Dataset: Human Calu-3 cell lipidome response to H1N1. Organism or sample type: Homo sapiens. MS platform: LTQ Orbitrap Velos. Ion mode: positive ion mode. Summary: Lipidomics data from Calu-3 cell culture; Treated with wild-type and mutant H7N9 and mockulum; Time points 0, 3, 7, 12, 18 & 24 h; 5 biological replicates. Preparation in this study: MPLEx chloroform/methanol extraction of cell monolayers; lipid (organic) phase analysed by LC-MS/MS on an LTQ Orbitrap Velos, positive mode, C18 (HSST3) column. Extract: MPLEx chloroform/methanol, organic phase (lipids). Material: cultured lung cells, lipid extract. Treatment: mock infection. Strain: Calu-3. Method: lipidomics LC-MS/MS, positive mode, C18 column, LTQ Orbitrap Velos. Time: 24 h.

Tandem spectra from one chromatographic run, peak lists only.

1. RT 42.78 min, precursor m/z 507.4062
M/Z, Rel. Int.
224.926, 23
250.270, 30
251.202, 16
253.009, 9
285.052, 13
306.721, 12
385.158, 19
403.044, 4
410.355, 18
417.067, 22
419.310, 13
433.313, 13
447.342, 12
450.032, 12
473.740, 20
477.718, 63
489.448, 100

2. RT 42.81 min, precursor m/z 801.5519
M/Z, Rel. Int.
184.079, 41
185.097, 13
218.970, 6
246.108, 6
269.129, 7
305.936, 18
396.260, 11
445.130, 12
451.354, 11
478.486, 7
479.458, 18
490.331, 9
531.214, 14
541.365, 10
583.481, 15
617.519, 8
640.296, 16
652.431, 9
695.711, 11
702.992, 8
703.765, 25
724.328, 10
726.317, 10
742.547, 31
757.746, 10
763.560, 6
783.625, 100
784.435, 15

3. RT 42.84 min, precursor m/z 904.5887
M/Z, Rel. Int.
286.991, 100
339.194, 12
387.985, 11
535.569, 11
578.778, 19
583.315, 30
595.063, 18
639.459, 11
641.643, 23
643.548, 12
644.616, 15
664.040, 19
702.762, 13
711.051, 11
730.325, 10
737.000, 19
743.551, 15
781.598, 10
786.813, 22
803.251, 12
819.638, 81
845.680, 45
846.456, 47
848.339, 15
863.656, 11
874.605, 14
886.556, 43
887.538, 37

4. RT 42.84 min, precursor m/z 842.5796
M/Z, Rel. Int.
184.073, 100
250.253, 9
262.253, 87
264.268, 13
280.264, 13
502.488, 6
518.493, 8
631.487, 5

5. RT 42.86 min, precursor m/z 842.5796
M/Z, Rel. Int.
183.966, 8
262.147, 100
464.428, 12
487.145, 10
500.479, 81
504.109, 12
518.432, 100
519.465, 10
520.146, 13
528.500, 9
546.391, 12
561.706, 26
586.439, 51
664.200, 9
667.464, 9
697.244, 10
720.411, 8
739.323, 11
755.770, 14
757.509, 11
760.054, 11
762.357, 9
767.456, 11
779.709, 15
782.759, 10
783.883, 13
808.677, 8
815.245, 9

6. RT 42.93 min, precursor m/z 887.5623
M/Z, Rel. Int.
183.978, 5
280.874, 6
284.058, 8
298.991, 18
343.086, 5
397.184, 7
466.295, 7
519.164, 12
526.345, 6
545.255, 14
587.616, 5
606.443, 7
611.285, 9
625.544, 9
627.555, 100
631.256, 15
637.363, 5
645.598, 35
649.465, 8
704.694, 7
743.547, 22
769.474, 13
802.670, 46
803.390, 6
806.529, 8
829.626, 18
868.888, 21
869.695, 17

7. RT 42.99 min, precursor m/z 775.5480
M/Z, Rel. Int.
213.231, 2
268.702, 5
391.353, 3
468.659, 2
475.489, 5
480.243, 3
500.402, 1
506.070, 2
525.212, 3
590.774, 4
617.614, 11
632.227, 5
664.658, 17
670.066, 7
685.604, 2
693.352, 5
694.880, 2
713.687, 3
728.035, 3
738.967, 3
757.645, 8
775.541, 100

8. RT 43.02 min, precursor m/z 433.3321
M/Z, Rel. Int.
125.087, 11
141.177, 46
149.056, 18
208.882, 20
239.057, 8
245.069, 19
275.186, 73
301.084, 11
307.227, 74
313.814, 25
321.002, 52
323.657, 43
343.180, 12
377.159, 57
415.351, 100

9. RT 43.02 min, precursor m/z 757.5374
M/Z, Rel. Int.
155.010, 12
184.073, 100
185.077, 18
186.078, 7
195.002, 8
207.998, 4
262.051, 4
281.051, 5
299.060, 7
339.289, 21
359.027, 4

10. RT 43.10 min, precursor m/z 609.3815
M/Z, Rel. Int.
104.107, 45
105.110, 7
184.073, 100
185.076, 12
591.453, 10

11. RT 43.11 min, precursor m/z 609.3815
M/Z, Rel. Int.
207.190, 6
227.149, 4
272.971, 4
309.126, 5
355.076, 100
435.365, 4
436.408, 7
464.504, 6
483.346, 7
497.377, 6
535.513, 5
549.363, 6
553.557, 6
591.510, 38
593.223, 8
597.179, 10

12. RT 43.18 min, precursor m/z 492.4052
M/Z, Rel. Int.
125.141, 35
209.982, 100
255.779, 41
262.816, 76
322.190, 60
420.429, 85
424.218, 44
434.375, 71
475.513, 69

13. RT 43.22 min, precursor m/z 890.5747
M/Z, Rel. Int.
287.039, 47
288.104, 20
495.262, 11
540.321, 12
545.435, 17
559.357, 9
592.244, 9
596.285, 17
608.368, 21
630.703, 17
667.462, 15
672.353, 9
686.705, 8
744.966, 17
745.643, 15
803.677, 9
817.634, 8
827.551, 12
830.673, 8
831.639, 10
832.459, 14
847.576, 13
855.044, 18
871.929, 43
872.650, 23
873.442, 32
875.324, 16
890.582, 100

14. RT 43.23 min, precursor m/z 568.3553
M/Z, Rel. Int.
104.107, 12
136.035, 4
140.961, 7
163.018, 19
177.033, 8
179.015, 5
202.976, 11
205.065, 5
218.071, 5
219.081, 4
221.096, 18
228.955, 100
229.958, 7
238.952, 12
243.980, 6
267.043, 6
269.958, 50
270.958, 9
274.015, 5
281.060, 20
287.969, 32
295.075, 6
325.118, 5
369.115, 5
426.403, 9
427.404, 50
428.126, 15
509.267, 25

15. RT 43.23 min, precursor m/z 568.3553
M/Z, Rel. Int.
269.969, 6
428.013, 100
549.680, 5
550.459, 61
551.403, 11

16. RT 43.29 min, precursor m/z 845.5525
M/Z, Rel. Int.
184.081, 18
264.160, 95
283.060, 20
350.150, 13
390.297, 15
477.211, 14
502.696, 36
503.616, 76
505.404, 38
507.278, 25
510.715, 25
520.620, 51
521.557, 100
522.280, 16
561.586, 14
585.659, 17
628.343, 23
682.640, 19
704.569, 14
705.222, 13
726.361, 19
727.552, 13
785.423, 56
786.729, 35
788.394, 14
789.485, 15
802.835, 24
827.636, 13

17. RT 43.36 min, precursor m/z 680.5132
M/Z, Rel. Int.
184.073, 100
185.077, 28
186.078, 13

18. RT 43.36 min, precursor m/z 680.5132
M/Z, Rel. Int.
184.040, 100
185.003, 31
186.014, 12

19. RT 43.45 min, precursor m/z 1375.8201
M/Z, Rel. Int.
325.294, 55
432.999, 29
457.674, 21
480.894, 21
676.542, 25
686.969, 35
713.677, 26
766.522, 85
810.542, 52
858.795, 32
972.826, 18
991.728, 54
1030.502, 18
1040.679, 30
1082.613, 26
1095.579, 76
1143.275, 28
1144.222, 61
1271.336, 17
1299.217, 100
1311.919, 23
1314.798, 64
1359.498, 52

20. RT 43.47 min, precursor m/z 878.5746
M/Z, Rel. Int.
379.337, 22
500.533, 15
517.210, 25
522.622, 17
538.336, 39
575.386, 27
580.435, 23
582.458, 19
597.852, 18
616.613, 17
660.499, 24
663.197, 23
679.651, 92
701.269, 26
706.649, 17
741.619, 27
771.006, 23
777.483, 43
780.793, 16
791.566, 56
793.336, 30
819.782, 78
822.352, 36
832.507, 23
836.969, 25
860.542, 100
861.673, 82
870.232, 21

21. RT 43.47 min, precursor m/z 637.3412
M/Z, Rel. Int.
147.117, 7
161.036, 8
163.052, 4
179.046, 6
184.073, 34
185.077, 8
186.077, 4
197.057, 4
225.067, 13
226.071, 5
243.018, 18
255.078, 15
256.081, 10
281.130, 24
282.133, 17
311.140, 30
312.144, 27
319.049, 7
337.192, 8
338.196, 12
367.203, 22
368.207, 34
375.112, 9
376.114, 11
385.215, 8
386.216, 11
431.174, 65
432.178, 100

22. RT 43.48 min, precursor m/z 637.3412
M/Z, Rel. Int.
184.065, 8
281.126, 5
297.144, 9
298.077, 7
311.205, 5
353.228, 11
354.166, 11
367.177, 7
368.253, 11
375.092, 41
376.178, 29
418.211, 4
431.185, 71
432.154, 100
432.962, 4
582.350, 15
606.307, 4

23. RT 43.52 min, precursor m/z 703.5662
M/Z, Rel. Int.
183.978, 100
184.995, 29
186.051, 13
685.599, 13

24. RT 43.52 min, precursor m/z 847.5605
M/Z, Rel. Int.
95.083, 4
120.966, 39
134.115, 4
184.073, 31
211.002, 5
222.013, 100
223.018, 10
264.269, 7
265.271, 11
267.941, 4
339.289, 34
389.304, 23
411.283, 12
426.838, 4
459.248, 12
509.262, 14
626.526, 8
648.501, 14
662.284, 5
763.893, 5

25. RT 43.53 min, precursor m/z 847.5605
M/Z, Rel. Int.
221.997, 17
264.303, 46
361.401, 11
411.266, 11
459.303, 44
491.466, 10
509.243, 100
509.885, 9
510.520, 9
570.854, 10
587.514, 12
629.406, 19
631.143, 15
641.259, 15
648.619, 10
684.345, 11
699.366, 21
746.477, 31
747.495, 9
749.904, 11
760.276, 10
773.609, 26
787.426, 24
788.560, 20
790.536, 16
803.685, 9
811.891, 14
829.537, 15

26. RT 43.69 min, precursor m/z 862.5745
M/Z, Rel. Int.
237.978, 10
491.387, 8
505.132, 5
506.185, 8
511.314, 4
520.488, 10
523.470, 5
524.281, 6
619.105, 4
633.241, 9
663.521, 7
679.363, 5
700.428, 4
732.306, 4
761.520, 18
788.624, 12
805.679, 4
844.650, 100
845.256, 10
846.471, 5
856.365, 11

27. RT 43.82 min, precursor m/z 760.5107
M/Z, Rel. Int.
183.980, 86
575.518, 100
619.547, 7
662.458, 5
699.631, 9
701.519, 6
742.553, 13

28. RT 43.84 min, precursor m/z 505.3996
M/Z, Rel. Int.
155.037, 20
274.125, 29
292.338, 14
293.341, 16
342.974, 28
347.283, 43
375.282, 15
389.359, 53
402.036, 5
460.373, 8
487.553, 100
489.106, 28
496.782, 29

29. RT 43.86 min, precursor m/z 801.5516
M/Z, Rel. Int.
184.148, 99
219.085, 45
245.860, 9
262.949, 17
306.025, 15
461.436, 28
462.492, 7
463.369, 12
496.379, 23
498.473, 14
523.417, 41
530.481, 25
537.692, 24
571.494, 14
575.601, 7
589.355, 7
629.644, 17
656.068, 19
679.645, 9
703.808, 28
741.652, 24
742.453, 61
758.590, 24
765.718, 14
766.758, 7
783.717, 100
784.698, 94
785.440, 8

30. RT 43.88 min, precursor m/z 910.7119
M/Z, Rel. Int.
184.073, 12
283.018, 100
284.022, 14
628.535, 15
650.456, 9

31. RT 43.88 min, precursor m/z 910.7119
M/Z, Rel. Int.
283.012, 41
284.041, 8
628.648, 21
649.675, 21
650.530, 100
651.598, 9
668.552, 6

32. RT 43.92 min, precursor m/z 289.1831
M/Z, Rel. Int.
105.089, 11
137.017, 10
141.111, 13
205.165, 5
271.250, 100
272.143, 8

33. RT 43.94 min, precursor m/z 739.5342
M/Z, Rel. Int.
155.025, 16
183.988, 18
185.042, 4
191.127, 5
205.162, 6
210.957, 25
219.221, 4
247.206, 23
265.215, 74
266.236, 14
285.216, 17
286.207, 5
303.273, 53
304.254, 6
321.232, 20
322.255, 7
339.303, 9
401.237, 43
402.296, 7
419.256, 31
457.339, 27
458.361, 8
475.292, 41
476.408, 5
529.578, 8
603.564, 100
604.627, 42
683.588, 9

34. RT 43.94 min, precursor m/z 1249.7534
M/Z, Rel. Int.
388.122, 2
730.238, 1
884.608, 24
885.610, 11
1046.660, 9
1047.664, 4
1249.739, 100

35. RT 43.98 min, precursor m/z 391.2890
M/Z, Rel. Int.
149.046, 41
151.052, 12
177.075, 6
181.128, 15
209.259, 7
217.758, 7
243.234, 11
253.932, 4
261.274, 10
279.219, 20
281.081, 10
284.342, 27
305.376, 14
323.282, 19
342.019, 10
348.692, 5
364.264, 14
372.058, 16
373.403, 100
374.167, 6
375.258, 17
379.139, 13

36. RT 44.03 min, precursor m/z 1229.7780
M/Z, Rel. Int.
327.075, 25
330.068, 15
375.754, 11
441.832, 17
521.492, 13
543.078, 18
605.010, 22
732.762, 16
883.296, 12
885.544, 33
905.713, 37
944.601, 87
958.840, 28
972.905, 32
973.785, 34
1061.882, 22
1067.034, 13
1071.720, 11
1099.876, 13
1127.088, 11
1135.163, 36
1139.881, 28
1153.965, 36
1169.752, 42
1178.454, 12
1211.565, 100
1212.483, 79
1222.528, 14

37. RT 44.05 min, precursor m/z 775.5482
M/Z, Rel. Int.
184.069, 100
185.115, 27
339.340, 47
375.178, 8
383.321, 5
391.369, 11
464.312, 16
491.466, 14
495.388, 13
498.552, 7
683.751, 6
701.544, 6
715.725, 10
717.176, 8
718.306, 25
739.919, 6
748.529, 5
757.670, 30

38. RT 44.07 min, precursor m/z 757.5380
M/Z, Rel. Int.
155.010, 22
184.073, 100
185.076, 10
186.077, 9
265.253, 6
299.059, 5
339.288, 45

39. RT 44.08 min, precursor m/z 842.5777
M/Z, Rel. Int.
184.086, 26
262.212, 15
264.303, 16
265.176, 8
318.187, 9
500.554, 42
502.395, 15
518.629, 33
520.122, 8
545.230, 20
562.303, 31
576.310, 8
624.594, 20
641.643, 13
657.564, 23
659.572, 10
680.677, 13
711.485, 14
727.720, 8
740.015, 17
766.981, 9
768.491, 70
782.420, 8
783.468, 10
806.575, 13
816.723, 11
824.560, 100
825.707, 26

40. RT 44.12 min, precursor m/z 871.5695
M/Z, Rel. Int.
283.042, 25
505.199, 10
589.523, 7
611.638, 100
629.664, 10
773.666, 6
853.621, 6
862.481, 4

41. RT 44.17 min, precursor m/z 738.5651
M/Z, Rel. Int.
154.906, 16
183.983, 28
185.049, 5
205.111, 4
210.939, 17
247.260, 18
265.193, 64
285.180, 16
303.199, 49
321.209, 18
323.310, 4
339.383, 6
401.203, 29
419.236, 30
457.277, 22
475.253, 33
529.581, 7
603.571, 100
604.288, 4
683.478, 6

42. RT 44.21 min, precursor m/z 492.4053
M/Z, Rel. Int.
236.186, 34
264.285, 100
265.096, 6
282.257, 17
462.510, 15
473.516, 4
474.535, 91
482.974, 4

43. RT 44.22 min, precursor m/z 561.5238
M/Z, Rel. Int.
121.111, 5
125.077, 8
127.125, 12
133.030, 7
205.175, 5
221.253, 15
225.191, 79
245.269, 8
259.195, 27
263.312, 37
273.271, 7
281.308, 100
282.135, 10
305.254, 9
319.375, 42
321.370, 63
323.394, 11
337.319, 13
367.308, 15
377.827, 8
408.466, 14
515.371, 7
516.156, 11
525.462, 8
526.496, 5
541.245, 11
543.399, 14
544.375, 24

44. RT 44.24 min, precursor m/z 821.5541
M/Z, Rel. Int.
184.073, 100
185.077, 13
723.530, 7

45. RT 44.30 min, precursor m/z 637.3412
M/Z, Rel. Int.
281.170, 6
316.173, 5
325.121, 6
345.212, 6
353.237, 6
355.268, 5
367.270, 5
368.228, 7
375.147, 42
376.189, 47
401.369, 5
431.181, 58
432.192, 100
432.857, 5
581.295, 75
582.322, 4

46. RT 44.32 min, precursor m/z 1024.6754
M/Z, Rel. Int.
264.258, 5
519.619, 13
520.599, 41
536.605, 9
537.511, 13
538.651, 20
700.798, 6
844.698, 12
862.032, 6
862.745, 11
1006.002, 5
1006.748, 100

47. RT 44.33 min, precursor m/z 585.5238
M/Z, Rel. Int.
131.075, 10
141.087, 6
145.101, 7
157.171, 15
159.190, 8
171.159, 9
173.168, 6
175.154, 10
185.064, 6
201.242, 16
203.164, 29
215.184, 7
227.182, 12
261.085, 15
269.197, 100
271.340, 8
281.332, 22
287.278, 15
299.305, 22
303.271, 6
353.326, 11
371.271, 6
430.226, 8
469.515, 6
482.232, 6
541.427, 6
567.410, 18
568.431, 19

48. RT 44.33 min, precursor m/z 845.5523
M/Z, Rel. Int.
184.073, 29
252.269, 13
253.272, 6
264.268, 100
265.271, 67
282.278, 11
283.020, 5
283.283, 7
503.497, 4
505.518, 5
521.513, 7

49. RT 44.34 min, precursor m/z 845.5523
M/Z, Rel. Int.
257.218, 7
264.208, 51
265.252, 35
283.089, 9
502.575, 43
503.535, 100
504.958, 7
505.607, 12
520.656, 30
521.623, 81
591.870, 5
635.813, 6
683.751, 21
813.282, 5
827.605, 5

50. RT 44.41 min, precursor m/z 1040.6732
M/Z, Rel. Int.
320.956, 19
442.677, 6
459.771, 8
700.380, 15
716.573, 5
927.843, 19
939.684, 4
953.379, 5
979.190, 9
998.575, 35
1007.996, 7
1022.708, 77
1040.687, 100

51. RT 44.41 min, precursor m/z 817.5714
M/Z, Rel. Int.
184.073, 100
185.076, 18
219.174, 14
